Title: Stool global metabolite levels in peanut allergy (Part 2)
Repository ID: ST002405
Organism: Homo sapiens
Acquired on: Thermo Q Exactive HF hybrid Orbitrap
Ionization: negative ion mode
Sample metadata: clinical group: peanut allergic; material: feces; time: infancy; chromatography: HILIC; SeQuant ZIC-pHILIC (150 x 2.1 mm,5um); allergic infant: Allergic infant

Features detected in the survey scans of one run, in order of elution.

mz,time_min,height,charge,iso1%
219.0770,8.64,5.7e4,-,-
179.0981,8.64,5.7e4,-,-
152.0223,8.64,5.6e4,-,-
195.0326,8.64,5.4e4,-,-
409.1570,8.64,5.3e4,-,-
399.1515,8.64,4.7e4,-,-
123.0548,8.64,4.5e4,-,-
329.1092,8.64,4.3e4,-,-
301.0790,8.67,2.5e5,-,-
247.1185,8.67,2.2e5,1,15
297.0826,8.67,1.9e5,1,16
217.0714,8.67,1.5e5,-,-
157.1228,8.67,1.4e5,-,-
211.0454,8.67,1.3e5,-,-
148.6138,8.67,8.9e4,-,-
305.0685,8.67,8.4e4,-,-
85.0284,8.67,8.2e4,-,-
149.4776,8.67,8.1e4,-,-
173.0077,8.67,5.6e4,-,-
272.0504,8.67,5.0e4,-,-
378.1211,8.67,4.6e4,-,-
299.0982,8.69,3.3e5,-,-
93.0441,8.69,2.0e5,-,-
115.0756,8.69,9.1e4,-,-
251.0632,8.69,8.9e4,-,-
173.0564,8.69,8.5e4,-,-
387.1082,8.69,7.6e4,-,-
223.0818,8.69,6.3e4,-,-
338.1203,8.72,2.5e5,1,15
273.1093,8.72,2.2e5,1,12
171.0405,8.72,2.2e5,-,-
286.0720,8.72,1.1e5,-,-
172.0973,8.72,7.8e4,-,-
235.0819,8.72,7.0e4,-,-
261.1341,8.72,6.0e4,-,-
202.1192,8.72,6.0e4,-,-
327.0932,8.72,5.7e4,-,-
156.0658,8.72,5.4e4,-,-
181.0360,8.72,5.0e4,-,-
210.0493,8.72,4.8e4,-,-
